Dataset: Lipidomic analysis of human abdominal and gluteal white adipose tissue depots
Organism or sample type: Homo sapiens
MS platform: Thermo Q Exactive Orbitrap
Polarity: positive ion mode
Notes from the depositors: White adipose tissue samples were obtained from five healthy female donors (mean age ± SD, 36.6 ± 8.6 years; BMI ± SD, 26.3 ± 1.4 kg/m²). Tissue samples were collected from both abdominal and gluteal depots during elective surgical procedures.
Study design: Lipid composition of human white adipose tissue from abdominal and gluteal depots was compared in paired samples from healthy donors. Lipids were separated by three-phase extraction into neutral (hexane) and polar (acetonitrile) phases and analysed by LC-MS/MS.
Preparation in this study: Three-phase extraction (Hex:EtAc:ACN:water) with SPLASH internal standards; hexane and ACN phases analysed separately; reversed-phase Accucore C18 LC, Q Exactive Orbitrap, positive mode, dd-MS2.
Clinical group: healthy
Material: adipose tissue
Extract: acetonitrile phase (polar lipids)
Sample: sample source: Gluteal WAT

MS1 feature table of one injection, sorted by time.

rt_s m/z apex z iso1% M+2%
389 711.4473 3.9e5 - - -
389 744.4452 3.8e5 1 49 -
389 749.4004 2.2e5 1 46 -
389 694.4198 2.1e5 - - -
389 739.4786 1.4e5 - - -
389 726.4343 1.3e5 1 45 -
389 772.4771 1.2e5 1 54 -
389 293.1743 6.5e4 - - -
389 788.5452 6.1e4 - - -
389 256.9627 5.1e4 - - -
389 561.8664 4.9e4 - - -
389 298.2465 4.9e4 - - -
389 269.1755 4.8e4 - - -
392 695.4278 4.8e5 - - -
392 583.3032 3.2e5 - - -
392 319.2273 2.7e5 - - -
392 433.1984 2.7e5 - - -
392 324.3268 1.2e5 - - -
392 399.3481 7.0e4 - - -
392 661.4671 5.4e4 - - -
395 520.3562 5.4e5 - - -
395 774.5664 4.3e5 1 44 -
395 386.4002 1.2e5 - - -
395 260.1579 5.9e4 - - -
395 557.3467 5.8e4 - - -
395 341.2331 5.3e4 - - -
397 772.5478 5.2e5 1 46 -
397 358.2018 2.7e5 - - -
397 374.5793 5.1e4 - - -
397 360.8517 4.7e4 - - -
400 796.5497 1.1e5 - - -
400 514.8775 6.2e4 - - -
400 430.3903 4.6e4 - - -
403 552.4848 4.7e5 1 34 -
403 918.6226 3.5e5 - - -
403 818.5926 1.9e5 1 46 -
403 495.8909 1.3e5 2 63 -
403 453.8622 8.4e4 - - -
403 395.2891 6.6e4 - - -
403 482.3785 4.7e4 - - -
403 495.8350 4.7e4 - - -
405 292.8643 5.2e4 - - -
405 520.3344 5.1e4 - - -
408 488.8738 2.0e5 - - -
408 556.4222 6.3e4 - - -
408 408.9201 5.1e4 - - -
411 478.3906 5.1e5 - - -
411 471.2885 1.6e5 1 36 -
411 409.3115 1.2e5 - - -
411 385.1552 4.7e4 - - -
411 630.8064 4.5e4 - - -
413 508.4585 5.0e5 1 28 -
413 798.5662 1.5e5 - - -
413 503.4147 6.0e4 - - -
413 507.3680 4.8e4 - - -
413 259.9163 4.0e4 - - -
416 374.8401 4.2e4 - - -
419 479.3940 1.5e5 - - -
419 558.4030 7.4e4 - - -
419 521.8507 7.1e4 - - -
419 476.3090 5.9e4 - - -
419 615.4888 5.4e4 - - -
419 626.5375 4.2e4 - - -
421 327.2537 5.2e5 1 21 -
421 300.8960 2.9e5 - - -
421 502.4115 1.8e5 - - -
421 517.9040 1.5e5 2 93 -
421 758.5712 1.4e5 - - -
421 572.8480 9.5e4 - - -
421 485.3619 9.3e4 - - -
421 464.8959 7.1e4 - - -
421 412.8542 6.2e4 - - -
421 426.3953 5.9e4 - - -
421 315.2538 5.9e4 - - -
421 580.2297 5.5e4 - - -
421 432.3331 5.4e4 - - -
421 511.8205 5.4e4 - - -
421 372.1017 4.8e4 - - -
421 420.2981 4.8e4 - - -
421 439.8729 4.7e4 - - -
424 464.4324 4.1e5 1 28 -
424 647.5140 3.4e5 1 39 -
424 326.3425 2.5e5 - - -
424 368.8835 2.2e5 - - -
424 436.8717 1.8e5 - - -
424 756.5558 1.2e5 - - -
424 460.3647 1.1e5 - - -
424 369.8886 9.9e4 - - -
424 799.5699 8.4e4 - - -
424 780.5554 8.2e4 - - -
424 964.7845 7.1e4 - - -
424 307.8574 7.0e4 - - -
424 546.8329 6.1e4 - - -
424 824.5819 5.8e4 - - -
424 272.2226 4.2e4 - - -
427 362.9271 4.8e5 - - -
427 498.9026 3.2e5 - - -
427 420.8860 3.0e5 - - -
427 515.8932 1.8e5 - - -
427 437.8762 1.8e5 - - -
427 491.4071 1.6e5 - - -
427 971.7537 1.3e5 1 57 -
427 504.8607 1.3e5 - - -
427 290.8672 1.3e5 - - -
427 426.8426 1.2e5 1 39 -
427 317.8862 1.2e5 - - -
427 530.4429 1.1e5 - - -
427 659.2889 1.1e5 - - -
427 385.8737 1.1e5 - - -
427 494.8306 9.5e4 - - -
427 365.2784 8.5e4 - - -
427 493.1234 8.0e4 - - -
427 683.3684 7.9e4 - - -
427 294.2412 7.6e4 - - -
427 354.8953 7.5e4 - - -
427 427.6001 6.9e4 - - -
427 257.1002 6.3e4 - - -
427 744.4461 5.6e4 - - -
427 341.2696 4.9e4 - - -
427 589.8389 4.8e4 - - -
427 454.8664 4.6e4 - - -
429 673.5297 5.8e5 1 43 -
429 479.3514 2.7e5 - - -
429 447.9052 2.5e5 - - -
429 379.9175 1.9e5 - - -
429 371.1022 1.6e5 - - -
429 505.8649 1.2e5 - - -
429 400.4161 1.1e5 - - -
429 410.8572 9.9e4 - - -
429 759.5745 6.6e4 - - -
429 445.1216 6.1e4 - - -
429 718.4176 5.5e4 - - -
429 558.4744 5.5e4 - - -
429 497.4252 5.3e4 - - -
429 342.8694 5.0e4 - - -
429 396.9079 5.0e4 - - -
429 368.2206 4.9e4 - - -
429 532.8834 4.5e4 - - -
429 460.2934 4.5e4 - - -
429 480.8418 4.4e4 - - -
432 647.4243 2.8e5 - - -
432 566.8902 2.2e5 - - -
432 352.8983 2.2e5 - - -
432 612.1654 1.9e5 1 60 -
432 710.4924 1.4e5 1 48 -
432 311.9297 1.0e5 - - -
432 422.8827 9.9e4 - - -
432 355.0708 8.8e4 - - -
432 969.7392 8.6e4 1 68 -
432 490.8708 7.3e4 - - -
432 516.3919 5.3e4 - - -
432 645.4721 5.2e4 - - -
432 411.1201 4.8e4 - - -
432 252.0509 4.6e4 - - -
432 576.3721 4.5e4 - - -
435 349.2874 2.5e5 - - -
435 713.4550 1.5e5 - - -
435 376.3067 1.2e5 - - -
435 651.8680 8.1e4 - - -
435 692.8366 7.0e4 - - -
435 375.8450 6.5e4 - - -
435 760.5840 5.8e4 - - -
437 420.4060 3.4e5 1 28 -
437 403.3792 1.2e5 - - -
437 573.8512 1.0e5 - - -
437 709.8268 4.9e4 - - -
440 634.8775 1.4e5 - - -
440 340.3582 1.2e5 - - -
440 376.2707 5.6e4 - - -
440 702.5081 5.1e4 - - -
440 285.2989 4.8e4 - - -
440 453.3444 4.7e4 - - -
443 776.5806 1.8e5 - - -
443 385.2751 6.2e4 - - -
443 409.2727 6.2e4 - - -
443 510.3573 6.0e4 - - -
443 601.4416 4.7e4 - - -
443 442.1263 4.4e4 - - -
445 358.8547 1.2e5 - - -
445 859.6081 7.3e4 - - -
445 786.6021 6.2e4 - - -
445 660.4876 5.3e4 - - -
445 281.2119 4.4e4 - - -
445 431.2385 4.1e4 - - -
445 654.5691 3.9e4 - - -
448 537.3146 3.5e5 - - -
448 583.3788 2.8e5 - - -
448 624.8489 1.1e5 - - -
448 900.5624 9.1e4 - - -
448 915.6705 8.3e4 - - -
448 395.2892 5.5e4 - - -
448 616.4603 4.9e4 - - -
448 358.1514 4.4e4 - - -
448 482.8566 4.1e4 - - -
451 426.3227 1.8e5 2 50 -
451 851.6380 1.6e5 - - -
451 359.3530 1.1e5 - - -
451 376.3795 1.0e5 - - -
451 381.3350 6.2e4 - - -
453 435.3272 2.1e5 - - -
